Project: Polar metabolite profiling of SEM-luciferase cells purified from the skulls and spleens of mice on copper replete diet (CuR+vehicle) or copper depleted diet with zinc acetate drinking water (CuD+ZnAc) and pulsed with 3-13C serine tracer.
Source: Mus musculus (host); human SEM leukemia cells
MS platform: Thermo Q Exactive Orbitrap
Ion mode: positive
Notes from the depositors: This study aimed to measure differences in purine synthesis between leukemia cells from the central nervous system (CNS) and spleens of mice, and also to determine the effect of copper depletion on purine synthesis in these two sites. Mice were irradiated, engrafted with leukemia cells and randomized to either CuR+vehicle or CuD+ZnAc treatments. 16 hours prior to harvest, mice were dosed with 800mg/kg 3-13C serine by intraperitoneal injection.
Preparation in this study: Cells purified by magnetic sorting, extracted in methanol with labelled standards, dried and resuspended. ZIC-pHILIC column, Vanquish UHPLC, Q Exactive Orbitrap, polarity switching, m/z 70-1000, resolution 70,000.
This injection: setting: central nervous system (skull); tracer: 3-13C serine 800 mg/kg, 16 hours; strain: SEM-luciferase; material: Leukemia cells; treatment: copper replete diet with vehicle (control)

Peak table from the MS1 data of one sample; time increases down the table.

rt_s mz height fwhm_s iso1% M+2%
596 416.838 8.5e4 6 - -
597 357.039 2.9e5 12 - -
597 299.958 2.6e5 18 - -
597 368.063 1.8e5 45 - -
597 294.072 1.4e5 44 - -
597 482.085 1.4e5 13 - -
597 319.148 1.3e5 9 - -
597 489.332 1.2e5 16 - -
597 290.136 1.2e5 9 - -
597 472.100 1.2e5 47 - -
597 370.312 1.1e5 10 - -
597 191.163 1.1e5 40 - -
597 146.044 9.9e4 9 - -
597 247.050 8.4e4 14 - -
598 356.151 1.1e5 16 - -
598 240.239 9.4e4 8 - -
598 433.306 9.1e4 10 - -
599 269.203 1.7e5 87 - -
599 305.097 1.2e5 9 - -
599 366.281 1.1e5 38 - -
599 216.193 9.3e4 24 - -
599 224.125 8.9e4 28 - -
599 123.040 7.7e4 9 - -
601 216.083 1.6e5 50 - -
601 196.096 1.4e5 128 - -
601 127.050 1.2e5 88 - -
601 750.375 1.1e5 12 - -
601 210.110 1.1e5 43 - -
602 134.117 1.5e5 68 - -
602 183.974 8.7e4 17 - -
603 338.062 8.6e5 13 - -
603 142.947 6.9e5 32 - -
603 119.085 2.0e5 54 - -
603 276.146 1.9e5 15 - -
603 112.095 1.2e5 35 - -
603 262.899 1.1e5 14 - -
603 472.311 1.1e5 17 - -
603 454.093 1.1e5 12 - -
603 226.068 1.0e5 23 - -
603 198.112 1.0e5 17 - -
603 124.112 9.8e4 12 - -
604 233.109 4.9e5 12 - -
604 309.029 3.1e5 51 - -
604 233.145 2.9e5 13 - -
604 401.896 2.0e5 24 - -
604 386.073 1.6e5 24 - -
604 264.083 1.3e5 23 - -
604 289.239 1.1e5 28 - -
604 319.050 1.0e5 12 - -
604 165.113 1.0e5 13 - -
604 230.170 9.9e4 29 - -
604 118.081 8.6e4 13 - -
605 213.158 9.9e4 25 - -
605 143.081 9.8e4 22 - -
605 144.101 9.0e4 17 - -
606 245.050 1.6e5 15 - -
606 154.086 1.4e5 31 - -
606 711.988 9.4e4 9 - -
607 131.053 1.2e5 37 - -
607 234.072 8.8e4 7 - -
607 143.044 7.9e4 20 - -
609 277.046 1.5e5 15 - -
610 588.052 7.2e5 14 - -
610 128.106 1.0e5 12 - -
611 347.042 4.3e5 31 - -
611 183.039 9.1e4 16 - -
611 188.211 8.7e4 9 - -
612 469.020 7.7e5 13 18 -
612 499.993 5.4e5 14 - -
612 370.115 3.1e5 19 - -
612 227.052 2.3e5 20 - -
612 426.346 2.0e5 222 - -
612 868.109 1.2e5 9 - -
612 473.235 1.1e5 203 - -
612 610.035 1.1e5 7 - -
612 461.181 8.4e4 12 - -
612 244.148 7.8e4 13 - -
613 482.967 4.7e5 17 - -
613 393.083 3.3e5 21 - -
613 631.116 1.6e5 12 - -
613 504.934 1.4e5 15 - -
613 184.027 1.3e5 9 - -
613 380.318 1.1e5 85 - -
613 259.037 1.1e5 19 - -
613 322.099 1.0e5 8 - -
613 172.096 9.9e4 9 - -
613 382.323 8.5e4 8 - -
614 277.190 9.5e4 16 - -
616 118.090 1.1e5 22 - -
616 240.239 8.2e4 8 - -
617 156.065 1.4e5 148 - -
617 411.091 1.1e5 15 - -
617 222.146 9.9e4 24 - -
617 123.040 9.3e4 6 - -
617 106.049 9.3e4 13 - -
617 213.214 8.4e4 16 - -
617 120.044 8.1e4 12 - -
618 205.080 1.6e5 15 - -
618 388.011 1.3e5 12 - -
618 301.041 1.2e5 13 - -
